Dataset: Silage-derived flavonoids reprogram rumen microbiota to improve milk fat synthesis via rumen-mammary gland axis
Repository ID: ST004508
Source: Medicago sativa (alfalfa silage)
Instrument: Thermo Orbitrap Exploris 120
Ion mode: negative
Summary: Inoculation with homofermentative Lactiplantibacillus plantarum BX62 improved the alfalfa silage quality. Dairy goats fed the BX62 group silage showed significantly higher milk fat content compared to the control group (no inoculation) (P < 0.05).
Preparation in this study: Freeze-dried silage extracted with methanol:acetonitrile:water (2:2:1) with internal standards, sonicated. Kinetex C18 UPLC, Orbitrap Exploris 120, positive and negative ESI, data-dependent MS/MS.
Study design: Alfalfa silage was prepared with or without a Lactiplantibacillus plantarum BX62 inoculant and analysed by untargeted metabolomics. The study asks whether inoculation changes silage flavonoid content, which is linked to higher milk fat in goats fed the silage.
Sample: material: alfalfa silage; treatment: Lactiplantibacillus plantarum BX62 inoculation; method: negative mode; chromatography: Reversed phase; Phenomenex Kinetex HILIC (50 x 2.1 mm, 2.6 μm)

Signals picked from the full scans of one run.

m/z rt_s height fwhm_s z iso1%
668.1786 58 1.3e6 11 1 48
665.1794 58 1.0e6 11 1 43
521.1245 59 3.1e6 13 1 26
315.0952 59 3.1e6 18 - -
397.1601 59 2.3e6 15 1 22
263.0372 59 1.1e6 12 - -
446.1301 59 9.8e5 12 - -
96.9692 59 1.7e6 102 - -
116.9281 59 6.2e6 54 - -
239.0585 59 1.9e6 12 1 12
431.2285 59 1.1e6 12 1 27
299.0690 59 1.0e6 12 - -
323.0305 60 1.6e6 14 1 15
655.2242 60 1.9e6 10 - -
116.0500 60 1.0e6 13 - -
261.0402 61 3.4e6 13 1 11
255.0535 61 2.5e6 6 1 9
220.0641 62 5.8e6 6 - -
317.1342 62 1.3e6 8 1 17
293.1132 63 3.4e6 8 1 16
198.0320 64 2.4e6 14 - -
285.0846 64 2.1e6 20 - -
181.0136 65 1.4e6 21 - -
307.1023 66 3.2e6 11 1 14
145.0500 66 1.2e6 26 - -
388.1711 66 1.2e6 11 1 18
291.0612 67 1.9e6 22 1 15
252.0868 70 4.5e6 12 - -
237.9960 70 1.5e6 14 - -
265.0320 71 1.7e6 14 1 14
211.0604 72 2.6e6 20 - -
89.0205 72 1.1e6 7 - -
161.0813 77 1.5e6 36 - -
89.0204 77 1.1e6 7 - -
131.0708 78 2.5e6 26 1 7
183.0292 83 1.5e6 35 1 10
201.0373 85 2.2e6 64 - -
129.0553 90 4.5e6 5 - -
90.0276 91 3.2e6 2 - -
130.0869 91 7.4e6 37 - -
116.0713 91 3.4e6 77 - -
129.0553 94 5.6e6 27 1 7
369.0814 94 2.8e6 34 - -
151.0395 95 1.4e6 23 1 10
141.0163 96 4.3e6 30 - -
171.0268 96 1.6e6 72 - -
174.0014 97 1.4e6 66 - -
417.1026 103 4.4e6 28 1 19
110.0324 104 1.0e6 9 - -
141.0163 111 4.5e6 16 - -
116.9281 114 5.5e6 37 - -
141.0163 119 4.5e6 3 - -
146.9654 120 1.2e6 63 - -
87.0449 124 5.6e6 8 - -
150.0555 132 1.1e6 28 - -
179.0135 132 1.0e6 22 - -
235.9727 132 9.5e5 67 - -
302.1034 134 1.5e6 14 1 14
121.0290 136 1.3e6 8 - -
123.0447 136 4.8e6 8 - -
302.1501 137 9.9e5 9 1 19
245.0922 139 1.2e6 9 - -
138.0555 139 2.6e6 8 1 8
298.1397 139 1.1e6 6 - -
258.0373 140 1.8e6 8 - -
175.0969 140 1.0e6 15 - -
695.2550 140 2.5e6 3 1 36
362.1444 141 1.4e6 7 1 18
324.1917 141 9.9e5 12 1 17
355.0658 141 1.8e6 12 - -
227.0528 142 1.6e6 6 - -
406.1639 142 3.6e6 6 1 18
178.0866 142 1.2e6 7 - -
351.1183 143 3.9e6 9 1 19
137.0602 143 3.7e6 6 1 9
391.1496 143 3.6e6 4 1 24
387.0922 143 1.7e6 5 1 12
324.0713 143 1.2e6 3 - -
369.0813 143 8.1e6 8 1 19
303.1801 143 1.8e6 15 1 18
241.0862 143 1.3e6 5 1 17
272.1129 143 1.0e6 6 - -
439.1594 145 5.5e6 5 1 23
475.1359 145 1.7e6 5 1 25
266.0660 145 1.6e6 4 1 15
502.1551 145 1.5e6 5 1 20
243.1704 145 1.3e6 5 - -
252.0869 145 5.2e6 7 - -
429.1050 145 9.9e5 5 1 20
359.1001 145 2.1e6 6 - -
393.1288 145 1.8e6 11 - -
453.1503 145 1.3e6 5 1 19
271.0966 146 3.0e6 4 1 18
277.0820 146 2.6e6 20 - -
695.2547 146 2.3e6 3 1 35
319.1177 147 6.2e6 4 1 18
121.0288 147 1.7e6 11 - -
538.1184 147 1.5e6 3 1 29
515.1178 147 1.3e6 4 1 31
349.1277 147 9.9e5 4 - -
305.0767 147 1.0e6 11 - -
93.0342 148 6.3e6 7 1 7
351.1287 148 1.9e6 6 - -
223.1352 148 3.3e6 5 1 11
301.1394 148 1.9e6 7 1 16
293.1230 148 1.8e6 4 - -
178.0502 148 1.1e6 5 - -
491.1391 149 7.1e6 4 1 20
177.0186 149 1.8e6 4 - -
711.2499 149 1.5e6 4 1 46
283.0450 149 1.2e6 8 - -
87.0085 149 4.0e6 59 - -
359.0758 149 2.4e6 3 1 21
107.0498 149 2.2e6 6 - -
399.0919 149 1.4e6 10 1 23
116.9281 149 8.0e6 44 - -
151.0394 149 4.6e6 6 1 11
197.0811 149 3.4e6 7 1 10
215.0108 149 3.1e6 4 1 13
301.1281 149 1.3e6 17 - -
319.1289 150 2.3e6 7 1 23
311.1126 150 2.0e6 4 1 18
388.0867 150 1.4e6 5 - -
421.1600 150 1.1e6 3 - -
253.0204 150 1.1e6 8 - -
324.1551 150 1.1e6 6 - -
305.1595 150 1.0e6 13 - -
211.0279 150 1.8e6 11 - -
253.0169 150 1.2e6 9 - -
295.0029 150 1.2e6 13 - -
385.1126 150 1.1e6 7 - -
529.0584 151 1.5e6 5 1 32
178.0866 151 1.0e6 4 - -
407.1330 151 6.8e6 5 1 27
103.0032 151 5.5e6 14 - -
229.0972 151 2.5e6 6 - -
457.0719 151 9.7e5 4 - -
130.9981 151 8.2e6 9 1 5
431.1179 151 3.4e6 7 1 23
429.2325 151 2.2e6 3 1 23
137.0601 152 4.0e6 5 1 10
307.1023 152 2.6e6 10 1 13
423.1762 152 1.5e6 4 1 27
385.0890 152 1.5e6 4 1 23
513.1134 152 1.2e6 6 - -
201.0760 152 1.1e6 12 - -
135.0446 152 7.7e6 6 1 9
363.1068 152 4.7e6 4 1 16
313.1281 152 4.1e6 5 1 16
217.0264 152 2.9e6 4 1 11
289.0707 152 2.7e6 4 1 21
561.1444 152 2.4e6 3 - -
271.0813 152 2.1e6 5 - -
367.1017 152 1.2e6 5 - -
519.1496 152 1.1e6 6 - -
535.0950 152 1.1e6 7 1 31
87.0084 153 4.5e6 24 - -
360.1285 153 2.1e6 4 - -
300.1076 153 2.1e6 4 - -
675.1544 153 1.8e6 4 1 31
457.0901 153 1.4e6 3 - -
349.1136 153 1.2e6 6 - -
236.0917 153 1.2e6 4 - -
203.0317 153 1.0e6 5 - -
607.1285 153 3.7e6 4 1 27
176.0395 153 2.3e6 4 2 18
547.1920 153 2.3e6 3 1 29
401.1103 153 1.9e6 8 1 19
719.3111 153 1.9e6 4 1 35
538.1184 153 1.5e6 3 1 26
681.1924 153 1.5e6 3 1 33
533.1862 153 1.1e6 8 - -
347.1231 153 1.1e6 4 - -
613.1658 153 9.8e5 4 - -
791.2952 153 3.4e6 4 1 36
797.3328 153 3.0e6 4 1 44
279.0978 153 2.1e6 6 - -
625.2127 153 1.9e6 4 1 39
278.0658 153 1.8e6 6 1 23
171.0921 153 1.7e6 13 - -
158.0816 153 1.5e6 12 - -
331.1751 153 1.0e6 16 - -
333.1079 154 6.7e6 4 1 18
573.2300 154 5.9e6 4 1 26
271.1078 154 1.7e6 4 - -
627.2846 154 1.7e6 3 1 32
349.1018 154 1.6e6 4 - -
379.0688 154 1.2e6 5 - -
295.0449 154 1.2e6 8 - -
779.3791 154 1.0e6 4 1 40
365.1335 154 6.7e6 4 1 16
537.2533 154 3.9e6 4 1 29
451.1806 154 3.6e6 4 1 18
341.0864 154 3.4e6 9 1 15
669.3315 154 3.3e6 3 1 41
788.3322 154 2.6e6 3 1 36
600.2500 154 2.4e6 3 1 28
774.3163 154 2.3e6 4 1 39
439.1590 154 1.8e6 4 1 23
315.0743 154 1.6e6 5 - -
